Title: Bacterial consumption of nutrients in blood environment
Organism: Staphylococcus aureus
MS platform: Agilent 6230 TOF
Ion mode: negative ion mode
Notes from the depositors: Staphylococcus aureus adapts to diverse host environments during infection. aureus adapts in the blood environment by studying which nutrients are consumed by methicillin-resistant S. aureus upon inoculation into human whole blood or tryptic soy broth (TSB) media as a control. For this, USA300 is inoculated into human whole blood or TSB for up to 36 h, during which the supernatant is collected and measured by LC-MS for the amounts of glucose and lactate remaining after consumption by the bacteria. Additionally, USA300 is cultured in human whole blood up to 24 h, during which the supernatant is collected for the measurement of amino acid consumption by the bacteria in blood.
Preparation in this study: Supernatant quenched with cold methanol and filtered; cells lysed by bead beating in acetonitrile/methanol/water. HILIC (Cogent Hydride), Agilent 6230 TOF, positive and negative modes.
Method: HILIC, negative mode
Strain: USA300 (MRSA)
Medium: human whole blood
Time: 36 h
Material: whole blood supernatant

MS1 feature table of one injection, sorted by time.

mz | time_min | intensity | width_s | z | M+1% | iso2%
889.705 | 7.81 | 6.8e3 | 83 | - | - | -
974.674 | 7.83 | 8.6e3 | 97 | 1 | 38 | -
1040.650 | 7.84 | 9.9e3 | 77 | - | - | -
1022.597 | 7.84 | 9.0e3 | 9 | - | - | -
1108.639 | 7.84 | 7.7e3 | 106 | - | - | -
736.753 | 7.86 | 2.8e4 | 87 | 1 | 28 | -
1192.600 | 7.86 | 6.6e3 | 81 | - | - | -
710.754 | 7.88 | 7.7e3 | 133 | - | - | -
888.701 | 7.91 | 1.8e4 | 83 | - | - | -
654.794 | 7.91 | 1.0e4 | 92 | - | - | -
266.931 | 7.91 | 7.9e3 | 9 | - | - | -
770.733 | 7.91 | 7.3e3 | 35 | - | - | -
584.805 | 7.93 | 2.9e4 | 93 | - | - | -
686.759 | 7.98 | 8.3e3 | 25 | - | - | -
500.843 | 8.03 | 3.3e4 | 128 | - | - | -
181.981 | 8.03 | 6.3e3 | 7 | - | - | -
880.701 | 8.06 | 6.4e3 | 93 | - | - | -
806.742 | 8.08 | 1.1e4 | 96 | - | - | -
1025.674 | 8.08 | 6.5e3 | 101 | - | - | -
1017.658 | 8.09 | 3.2e4 | 19 | 1 | 65 | 28
301.064 | 8.11 | 7.3e3 | 16 | - | - | -
805.744 | 8.13 | 7.6e3 | 106 | - | - | -
794.715 | 8.13 | 6.5e3 | 81 | - | - | -
652.792 | 8.14 | 2.9e4 | 115 | - | - | -
951.675 | 8.14 | 2.1e4 | 19 | 1 | 33 | -
941.666 | 8.14 | 8.1e3 | 33 | - | - | -
939.637 | 8.16 | 1.8e4 | 43 | - | - | -
942.697 | 8.16 | 6.5e3 | 42 | - | - | -
686.770 | 8.18 | 6.6e3 | 30 | - | - | -
302.999 | 8.19 | 9.2e3 | 47 | - | - | -
862.701 | 8.21 | 7.2e3 | 109 | - | - | -
1022.145 | 8.23 | 6.3e3 | 8 | - | - | -
804.740 | 8.24 | 2.4e4 | 103 | - | - | -
728.757 | 8.24 | 6.9e3 | 78 | - | - | -
796.738 | 8.24 | 6.7e3 | 86 | - | - | -
872.727 | 8.26 | 1.8e4 | 123 | - | - | -
418.882 | 8.26 | 7.9e3 | 197 | - | - | -
940.690 | 8.29 | 1.6e4 | 50 | - | - | -
570.831 | 8.29 | 9.4e3 | 191 | - | - | -
568.831 | 8.31 | 3.0e4 | 147 | - | - | -
722.782 | 8.31 | 1.0e4 | 107 | 1 | 32 | -
789.770 | 8.31 | 7.9e3 | 88 | - | - | -
1092.660 | 8.31 | 7.4e3 | 137 | 1 | 58 | -
914.711 | 8.31 | 6.9e3 | 92 | - | - | -
958.698 | 8.33 | 7.4e3 | 123 | - | - | -
145.971 | 8.33 | 6.4e3 | 48 | - | - | -
1026.678 | 8.34 | 6.6e3 | 112 | - | - | -
1119.698 | 8.34 | 6.6e3 | 50 | - | - | -
874.732 | 8.36 | 8.1e3 | 117 | - | - | -
873.731 | 8.36 | 6.3e3 | 144 | - | - | -
720.779 | 8.38 | 2.8e4 | 135 | 1 | 26 | -
778.740 | 8.38 | 7.7e3 | 132 | - | - | -
906.703 | 8.38 | 7.3e3 | 21 | - | - | -
780.763 | 8.38 | 6.8e3 | 65 | - | - | -
1021.644 | 8.39 | 1.1e4 | 20 | - | - | -
1008.699 | 8.41 | 9.5e3 | 92 | - | - | -
898.735 | 8.44 | 6.5e3 | 52 | - | - | -
942.709 | 8.46 | 6.7e3 | 11 | - | - | -
670.791 | 8.48 | 7.6e3 | 31 | - | - | -
864.722 | 8.51 | 6.7e3 | 44 | 1 | 65 | -
754.761 | 8.54 | 7.4e3 | 21 | - | - | -
738.773 | 8.58 | 7.3e3 | 12 | - | - | -
924.739 | 8.59 | 1.2e4 | 68 | - | - | -
1037.997 | 8.59 | 7.3e3 | 24 | - | - | -
706.806 | 8.61 | 8.4e3 | 97 | - | - | -
992.725 | 8.64 | 8.5e3 | 63 | - | - | -
654.805 | 8.64 | 7.5e3 | 27 | - | - | -
712.777 | 8.64 | 6.4e3 | 45 | - | - | -
762.764 | 8.69 | 8.7e3 | 168 | - | - | -
302.998 | 8.69 | 8.7e3 | 43 | - | - | -
636.818 | 8.71 | 3.2e4 | 122 | - | - | -
858.755 | 8.71 | 7.6e3 | 112 | - | - | -
772.792 | 8.73 | 2.3e4 | 63 | 1 | 29 | -
840.779 | 8.73 | 1.5e4 | 56 | - | - | -
554.858 | 8.73 | 7.6e3 | 83 | - | - | -
696.802 | 8.73 | 6.5e3 | 31 | - | - | -
1021.661 | 8.76 | 1.2e4 | 32 | - | - | -
705.809 | 8.76 | 6.7e3 | 70 | - | - | -
696.798 | 8.78 | 7.2e3 | 35 | - | - | -
882.759 | 8.78 | 6.6e3 | 54 | - | - | -
1076.685 | 8.79 | 7.3e3 | 56 | 1 | 60 | -
738.775 | 8.81 | 7.0e3 | 47 | - | - | -
484.869 | 8.83 | 3.7e4 | 131 | - | - | -
552.857 | 8.83 | 3.6e4 | 88 | - | - | -
746.789 | 8.83 | 9.8e3 | 66 | - | - | -
542.830 | 8.83 | 8.5e3 | 80 | - | - | -
814.775 | 8.83 | 8.2e3 | 50 | - | - | -
558.805 | 8.83 | 6.5e3 | 70 | - | - | -
824.802 | 8.84 | 1.1e4 | 48 | - | - | -
1060.707 | 8.84 | 6.3e3 | 51 | - | - | -
486.870 | 8.86 | 7.6e3 | 114 | - | - | -
385.938 | 8.86 | 7.0e3 | 244 | - | - | -
526.856 | 8.86 | 7.0e3 | 37 | - | - | -
588.895 | 8.86 | 6.5e3 | 40 | - | - | -
468.895 | 8.88 | 3.2e4 | 57 | 1 | 15 | -
908.763 | 8.88 | 1.1e4 | 49 | - | - | -
638.819 | 8.88 | 9.9e3 | 179 | - | - | -
218.933 | 8.93 | 1.9e4 | 62 | - | - | -
301.066 | 8.93 | 9.7e3 | 50 | - | - | -
830.749 | 8.93 | 7.9e3 | 90 | 1 | 54 | -
976.746 | 8.93 | 6.8e3 | 43 | - | - | -
832.766 | 8.93 | 6.4e3 | 33 | - | - | -
536.883 | 8.94 | 2.9e4 | 54 | 1 | 15 | -
756.817 | 8.94 | 1.7e4 | 51 | - | - | -
672.856 | 8.94 | 1.4e4 | 45 | - | - | -
892.784 | 8.96 | 6.6e3 | 42 | - | - | -
216.933 | 8.98 | 2.4e4 | 59 | - | - | -
740.841 | 8.98 | 9.4e3 | 35 | - | - | -
662.827 | 8.98 | 8.1e3 | 55 | - | - | -
730.813 | 8.99 | 7.7e3 | 42 | 1 | 54 | -
238.931 | 8.99 | 6.4e3 | 67 | - | - | -
620.844 | 9.01 | 3.3e4 | 60 | 1 | 19 | -
688.831 | 9.01 | 2.4e4 | 53 | - | - | -
604.870 | 9.01 | 2.0e4 | 43 | - | - | -
452.922 | 9.01 | 1.6e4 | 41 | - | - | -
678.803 | 9.01 | 9.9e3 | 67 | - | - | -
594.842 | 9.01 | 7.0e3 | 63 | - | - | -
815.476 | 9.01 | 6.7e3 | 63 | - | - | -
458.867 | 9.01 | 6.4e3 | 45 | - | - | -
390.880 | 9.01 | 6.3e3 | 74 | - | - | -
610.817 | 9.03 | 9.6e3 | 50 | - | - | -
774.793 | 9.04 | 7.0e3 | 82 | - | - | -
1022.203 | 9.04 | 6.9e3 | 8 | - | - | -
306.917 | 9.04 | 6.6e3 | 65 | - | - | -
204.088 | 9.04 | 6.6e3 | 19 | - | - | -
145.975 | 9.06 | 1.2e4 | 22 | - | - | -
940.703 | 9.06 | 9.1e3 | 22 | - | - | -
694.777 | 9.06 | 8.6e3 | 152 | - | - | -
622.844 | 9.06 | 7.1e3 | 74 | - | - | -
332.991 | 9.09 | 1.2e4 | 37 | - | - | -
124.989 | 9.09 | 6.5e3 | 13 | - | - | -
90.139 | 9.11 | 8.3e3 | 17 | - | - | -
198.009 | 9.16 | 9.3e3 | 18 | - | - | -
321.081 | 9.18 | 3.5e4 | 22 | 1 | 16 | -
298.151 | 9.18 | 1.4e4 | 38 | - | - | -
700.867 | 9.18 | 1.0e4 | 16 | - | - | -
684.892 | 9.18 | 7.7e3 | 15 | - | - | -
366.138 | 9.19 | 2.9e4 | 21 | 1 | 21 | -
480.132 | 9.19 | 1.2e4 | 11 | - | - | -
253.094 | 9.19 | 1.2e4 | 27 | - | - | -
548.921 | 9.19 | 1.1e4 | 15 | - | - | -
768.854 | 9.19 | 9.4e3 | 14 | - | - | -
464.965 | 9.19 | 7.7e3 | 12 | - | - | -
260.997 | 9.21 | 2.5e4 | 14 | - | - | -
564.895 | 9.21 | 1.0e4 | 16 | - | - | -
616.906 | 9.21 | 8.8e3 | 14 | - | - | -
852.811 | 9.21 | 7.8e3 | 14 | - | - | -
920.789 | 9.21 | 6.3e3 | 6 | - | - | -
337.075 | 9.23 | 3.7e4 | 31 | 1 | 17 | -
212.960 | 9.23 | 2.1e4 | 18 | - | - | -
198.011 | 9.23 | 1.2e4 | 70 | - | - | -
632.882 | 9.23 | 1.2e4 | 14 | - | - | -
396.972 | 9.23 | 1.1e4 | 13 | - | - | -
351.090 | 9.23 | 1.0e4 | 21 | - | - | -
784.827 | 9.23 | 1.0e4 | 15 | - | - | -
716.840 | 9.23 | 9.2e3 | 15 | - | - | -
496.908 | 9.23 | 8.9e3 | 15 | - | - | -
272.950 | 9.23 | 8.5e3 | 33 | - | - | -
207.087 | 9.23 | 7.8e3 | 26 | - | - | -
220.952 | 9.23 | 7.3e3 | 16 | - | - | -
648.855 | 9.23 | 7.2e3 | 17 | - | - | -
800.800 | 9.23 | 6.8e3 | 20 | - | - | -
328.985 | 9.24 | 1.5e4 | 13 | - | - | -
412.946 | 9.24 | 1.5e4 | 13 | - | - | -
344.961 | 9.24 | 1.4e4 | 15 | - | - | -
276.977 | 9.24 | 1.1e4 | 12 | - | - | -
206.960 | 9.24 | 7.2e3 | 10 | - | - | -
868.789 | 9.24 | 7.0e3 | 11 | - | - | -
498.914 | 9.24 | 6.7e3 | 75 | - | - | -
296.976 | 9.24 | 6.7e3 | 15 | - | - | -
650.859 | 9.24 | 6.4e3 | 15 | - | - | -
936.774 | 9.24 | 6.3e3 | 11 | - | - | -
480.933 | 9.26 | 1.2e4 | 17 | - | - | -
580.869 | 9.26 | 6.6e3 | 14 | - | - | -
136.985 | 9.28 | 1.9e4 | 79 | - | - | -
269.087 | 9.28 | 1.4e4 | 38 | - | - | -
428.920 | 9.28 | 7.1e3 | 18 | - | - | -
1024.680 | 9.33 | 6.7e3 | 26 | - | - | -
331.002 | 9.34 | 1.1e4 | 48 | - | - | -
297.150 | 9.34 | 7.7e3 | 38 | - | - | -
145.973 | 9.36 | 1.5e4 | 25 | - | - | -
820.725 | 9.36 | 7.6e3 | 7 | - | - | -
296.978 | 9.36 | 6.4e3 | 19 | - | - | -
888.710 | 9.39 | 7.6e3 | 13 | - | - | -
806.748 | 9.44 | 8.0e3 | 84 | - | - | -
223.077 | 9.48 | 1.1e4 | 28 | - | - | -
956.687 | 9.51 | 7.3e3 | 48 | - | - | -
872.728 | 9.53 | 1.1e4 | 52 | 1 | 37 | -
888.699 | 9.53 | 9.2e3 | 42 | 1 | 42 | -
90.146 | 9.53 | 8.5e3 | 8 | - | - | -
778.737 | 9.56 | 7.0e3 | 68 | - | - | -
738.751 | 9.58 | 8.3e3 | 98 | - | - | -
282.908 | 9.59 | 8.3e3 | 93 | - | - | -
217.016 | 9.59 | 6.3e3 | 34 | - | - | -
250.123 | 9.63 | 9.0e3 | 7 | - | - | -
794.715 | 9.66 | 8.1e3 | 117 | - | - | -
949.669 | 9.69 | 1.5e4 | 18 | 1 | 64 | -
940.656 | 9.69 | 7.6e3 | 64 | - | - | -
972.661 | 9.69 | 7.0e3 | 77 | - | - | -
941.647 | 9.69 | 6.5e3 | 24 | - | - | -
1038.004 | 9.73 | 8.0e3 | 58 | - | - | -
1017.656 | 9.73 | 7.7e3 | 22 | 1 | 84 | -
939.639 | 9.74 | 1.2e4 | 32 | - | - | -
654.792 | 9.74 | 8.3e3 | 128 | - | - | -
518.818 | 9.74 | 7.7e3 | 89 | - | - | -
253.033 | 9.78 | 6.5e3 | 4 | - | - | -
600.779 | 9.79 | 1.7e4 | 76 | - | - | -
364.086 | 9.79 | 1.6e4 | 31 | - | - | -
736.753 | 9.79 | 1.6e4 | 89 | - | - | -
160.954 | 9.79 | 6.5e3 | 24 | - | - | -
198.947 | 9.83 | 1.5e4 | 136 | - | - | -
1021.634 | 9.83 | 1.1e4 | 12 | - | - | -
670.768 | 9.84 | 8.3e3 | 90 | - | - | -
138.019 | 9.86 | 2.1e4 | 87 | - | - | -
296.882 | 9.86 | 1.8e4 | 66 | - | - | -
532.792 | 9.86 | 1.2e4 | 70 | - | - | -
904.675 | 9.86 | 8.6e3 | 72 | - | - | -
145.971 | 9.88 | 2.1e4 | 26 | - | - | -
684.741 | 9.88 | 1.1e4 | 72 | 1 | 37 | -
752.728 | 9.89 | 1.4e4 | 77 | - | - | -
515.388 | 9.89 | 7.9e3 | 99 | - | - | -
194.102 | 9.91 | 3.7e4 | 36 | - | - | -
668.766 | 9.91 | 1.9e4 | 83 | - | - | -
296.099 | 9.91 | 1.7e4 | 50 | - | - | -
223.045 | 9.91 | 7.4e3 | 21 | - | - | -
212.919 | 9.93 | 3.2e4 | 85 | - | - | -
339.227 | 9.93 | 2.8e4 | 97 | 1 | 28 | -
726.729 | 9.93 | 8.5e3 | 110 | - | - | -
211.087 | 9.94 | 1.2e4 | 50 | - | - | -
820.714 | 9.94 | 1.1e4 | 82 | - | - | -
602.781 | 9.94 | 8.7e3 | 93 | - | - | -
301.001 | 9.96 | 2.3e4 | 76 | - | - | -
836.691 | 9.96 | 8.7e3 | 81 | 1 | 43 | -
700.719 | 9.96 | 6.9e3 | 52 | - | - | -
516.818 | 9.98 | 2.2e4 | 80 | - | - | -
448.830 | 9.98 | 1.7e4 | 73 | - | - | -
296.979 | 9.98 | 9.5e3 | 45 | - | - | -
256.954 | 9.98 | 8.9e3 | 73 | - | - | -
768.705 | 9.98 | 8.3e3 | 69 | - | - | -
151.050 | 9.99 | 2.3e4 | 165 | - | - | -
250.128 | 9.99 | 1.2e4 | 59 | - | - | -
111.877 | 9.99 | 8.7e3 | 12 | - | - | -
302.999 | 10.01 | 1.3e4 | 73 | - | - | -
220.944 | 10.01 | 1.3e4 | 24 | - | - | -
364.869 | 10.03 | 2.9e4 | 80 | - | - | -
616.756 | 10.03 | 8.7e3 | 66 | - | - | -
586.805 | 10.03 | 8.4e3 | 104 | - | - | -
754.730 | 10.03 | 7.6e3 | 76 | - | - | -
686.745 | 10.03 | 7.5e3 | 67 | - | - | -
450.829 | 10.03 | 7.1e3 | 66 | - | - | -
310.115 | 10.04 | 1.2e4 | 26 | - | - | -
380.844 | 10.06 | 1.0e4 | 66 | - | - | -
90.139 | 10.06 | 9.6e3 | 7 | - | - | -
770.709 | 10.06 | 6.6e3 | 86 | - | - | -
378.102 | 10.09 | 2.0e4 | 24 | - | - | -
283.007 | 10.09 | 9.7e3 | 35 | - | - | -
506.791 | 10.09 | 7.5e3 | 75 | - | - | -
590.754 | 10.09 | 7.2e3 | 67 | - | - | -
265.939 | 10.11 | 8.8e3 | 108 | - | - | -
1038.005 | 10.11 | 7.8e3 | 15 | - | - | -
354.842 | 10.11 | 7.6e3 | 87 | - | - | -
279.077 | 10.13 | 1.8e4 | 32 | - | - | -
264.107 | 10.13 | 9.1e3 | 29 | - | - | -
366.868 | 10.13 | 8.2e3 | 87 | - | - | -
742.704 | 10.13 | 7.8e3 | 69 | - | - | -
66.000 | 10.13 | 6.7e3 | 135 | - | - | -
206.960 | 10.14 | 9.0e3 | 60 | - | - | -
920.657 | 10.14 | 8.5e3 | 75 | - | - | -
251.100 | 10.14 | 8.1e3 | 50 | - | - | -
812.692 | 10.14 | 6.3e3 | 77 | - | - | -
461.335 | 10.16 | 1.5e4 | 98 | - | - | -
302.000 | 10.16 | 6.8e3 | 19 | - | - | -
464.807 | 10.16 | 6.6e3 | 54 | - | - | -
810.689 | 10.18 | 7.5e3 | 65 | - | - | -
242.020 | 10.18 | 7.2e3 | 84 | - | - | -
182.023 | 10.18 | 6.8e3 | 10 | - | - | -
182.988 | 10.19 | 1.0e4 | 91 | - | - | -
223.043 | 10.19 | 8.6e3 | 12 | - | - | -
888.684 | 10.19 | 7.1e3 | 14 | - | - | -
838.689 | 10.19 | 6.6e3 | 58 | - | - | -
579.380 | 10.21 | 9.8e3 | 136 | - | - | -
112.039 | 10.23 | 2.7e4 | 115 | - | - | -
650.515 | 10.24 | 1.1e4 | 128 | - | - | -
177.064 | 10.24 | 7.9e3 | 120 | - | - | -
105.960 | 10.24 | 7.0e3 | 185 | - | - | -
403.263 | 10.26 | 3.1e4 | 106 | 1 | 31 | -
237.087 | 10.26 | 2.8e4 | 109 | 1 | 19 | -
438.805 | 10.26 | 6.6e3 | 64 | - | - | -
154.974 | 10.29 | 1.3e4 | 365 | - | - | -
196.024 | 10.29 | 6.6e3 | 47 | - | - | -
574.322 | 10.31 | 3.7e4 | 113 | 1 | 31 | -
507.338 | 10.31 | 1.3e4 | 156 | - | - | -
90.143 | 10.31 | 9.9e3 | 15 | - | - | -
643.414 | 10.31 | 9.5e3 | 181 | 1 | 50 | -
270.880 | 10.31 | 9.4e3 | 101 | - | - | -
561.393 | 10.31 | 6.2e3 | 151 | - | - | -
326.186 | 10.33 | 7.7e3 | 101 | - | - | -
217.013 | 10.33 | 7.1e3 | 16 | - | - | -
744.704 | 10.33 | 6.7e3 | 30 | - | - | -
157.009 | 10.34 | 7.8e3 | 68 | - | - | -
728.730 | 10.34 | 6.5e3 | 96 | - | - | -
574.779 | 10.36 | 9.4e3 | 108 | - | - | -
449.269 | 10.36 | 7.0e3 | 123 | - | - | -
649.512 | 10.38 | 2.6e4 | 122 | - | - | -
240.087 | 10.38 | 2.1e4 | 109 | - | - | -
301.068 | 10.38 | 1.4e4 | 159 | - | - | -
581.525 | 10.38 | 1.2e4 | 144 | - | - | -
422.830 | 10.38 | 9.2e3 | 97 | - | - | -
302.094 | 10.38 | 7.0e3 | 5 | - | - | -
660.742 | 10.38 | 6.7e3 | 74 | - | - | -
118.930 | 10.39 | 2.0e4 | 120 | - | - | -
386.053 | 10.41 | 1.0e4 | 62 | - | - | -
658.742 | 10.43 | 9.4e3 | 86 | - | - | -
576.778 | 10.43 | 7.9e3 | 104 | - | - | -
223.044 | 10.43 | 6.8e3 | 7 | - | - | -
1021.645 | 10.44 | 1.2e4 | 7 | - | - | -
288.191 | 10.46 | 1.4e4 | 32 | - | - | -
356.179 | 10.48 | 3.4e4 | 29 | - | - | -
814.473 | 10.48 | 2.5e4 | 38 | 1 | 38 | -
145.964 | 10.48 | 2.3e4 | 25 | - | - | -
495.303 | 10.48 | 1.4e4 | 60 | 1 | 42 | -
214.006 | 10.48 | 7.9e3 | 7 | - | - | -
208.974 | 10.48 | 7.7e3 | 9 | - | - | -
471.106 | 10.48 | 7.6e3 | 48 | - | - | -
275.162 | 10.48 | 7.0e3 | 75 | - | - | -
270.955 | 10.49 | 1.1e4 | 10 | - | - | -
145.966 | 10.51 | 2.3e4 | 13 | - | - | -
120.928 | 10.51 | 9.2e3 | 89 | - | - | -
1022.594 | 10.51 | 8.9e3 | 6 | - | - | -
644.767 | 10.51 | 6.5e3 | 109 | - | - | -
338.868 | 10.53 | 1.0e4 | 136 | - | - | -
303.989 | 10.53 | 7.1e3 | 11 | - | - | -
329.991 | 10.53 | 6.3e3 | 97 | - | - | -
213.939 | 10.54 | 3.1e4 | 74 | 1 | 18 | -
186.917 | 10.54 | 1.4e4 | 114 | - | - | -
642.766 | 10.54 | 9.6e3 | 118 | - | - | -
357.180 | 10.54 | 7.5e3 | 24 | - | - | -
220.947 | 10.58 | 1.5e4 | 49 | - | - | -
301.993 | 10.58 | 9.2e3 | 31 | - | - | -
490.817 | 10.58 | 8.8e3 | 127 | - | - | -
497.304 | 10.58 | 7.4e3 | 48 | - | - | -
558.804 | 10.59 | 9.0e3 | 135 | - | - | -
620.834 | 10.59 | 7.5e3 | 23 | - | - | -
888.695 | 10.59 | 6.7e3 | 49 | - | - | -
712.751 | 10.59 | 6.5e3 | 77 | - | - | -
204.090 | 10.61 | 1.1e4 | 57 | - | - | -
226.055 | 10.66 | 8.1e3 | 20 | - | - | -
517.256 | 10.68 | 7.7e3 | 56 | - | - | -
182.028 | 10.68 | 6.6e3 | 14 | - | - | -
154.974 | 10.69 | 1.3e4 | 27 | - | - | -
298.152 | 10.71 | 1.1e4 | 36 | - | - | -
223.047 | 10.71 | 8.5e3 | 27 | - | - | -
283.009 | 10.71 | 7.7e3 | 6 | - | - | -
480.133 | 10.71 | 6.9e3 | 22 | - | - | -
239.016 | 10.73 | 2.4e4 | 11 | - | - | -
605.142 | 10.73 | 1.7e4 | 103 | - | - | -
260.999 | 10.73 | 8.4e3 | 11 | - | - | -
276.981 | 10.73 | 7.2e3 | 13 | - | - | -
162.947 | 10.73 | 6.3e3 | 21 | - | - | -
154.978 | 10.74 | 1.5e4 | 7 | - | - | -
253.094 | 10.76 | 7.1e3 | 29 | - | - | -
486.231 | 10.76 | 6.6e3 | 8 | - | - | -
145.971 | 10.78 | 2.3e4 | 60 | - | - | -
366.138 | 10.78 | 1.6e4 | 28 | 1 | 29 | -
339.219 | 10.78 | 1.4e4 | 16 | - | - | -
303.986 | 10.78 | 7.6e3 | 56 | - | - | -
321.082 | 10.79 | 2.1e4 | 28 | - | - | -
266.936 | 10.81 | 1.4e4 | 112 | - | - | -
312.170 | 10.81 | 8.0e3 | 167 | - | - | -
301.990 | 10.81 | 7.8e3 | 14 | - | - | -
111.877 | 10.84 | 9.9e3 | 11 | - | - | -
397.080 | 10.86 | 1.0e4 | 16 | - | - | -
694.776 | 10.89 | 8.1e3 | 75 | - | - | -
214.954 | 10.91 | 6.6e3 | 9 | - | - | -
254.905 | 10.93 | 1.2e4 | 80 | - | - | -
710.752 | 10.93 | 9.0e3 | 131 | - | - | -
269.085 | 10.93 | 8.4e3 | 13 | - | - | -
557.268 | 10.94 | 7.1e3 | 9 | - | - | -
182.988 | 10.96 | 1.1e4 | 49 | - | - | -
772.783 | 10.96 | 8.5e3 | 26 | - | - | -
778.737 | 10.96 | 7.4e3 | 76 | - | - | -
1021.659 | 10.98 | 1.1e4 | 23 | - | - | -
57.976 | 10.99 | 1.1e4 | 108 | - | - | -
226.052 | 10.99 | 7.2e3 | 12 | - | - | -
628.791 | 10.99 | 6.4e3 | 82 | - | - | -
677.277 | 11.01 | 1.2e4 | 9 | 1 | 36 | 49
687.305 | 11.01 | 1.0e4 | 8 | 1 | 36 | -
223.076 | 11.01 | 7.6e3 | 11 | - | - | -
337.076 | 11.03 | 2.3e4 | 24 | - | - | -
188.915 | 11.03 | 7.0e3 | 111 | - | - | -
762.330 | 11.04 | 8.4e3 | 8 | - | - | -
704.801 | 11.06 | 1.1e4 | 68 | - | - | -
296.099 | 11.08 | 1.7e4 | 30 | - | - | -
269.089 | 11.08 | 1.0e4 | 14 | - | - | -
626.790 | 11.08 | 9.9e3 | 89 | - | - | -
560.805 | 11.08 | 6.5e3 | 29 | - | - | -
748.313 | 11.09 | 2.6e4 | 8 | 1 | 43 | 46
772.787 | 11.09 | 7.5e3 | 32 | - | - | -
611.290 | 11.11 | 1.3e4 | 8 | 1 | 44 | -
758.341 | 11.11 | 1.2e4 | 8 | 1 | 50 | -
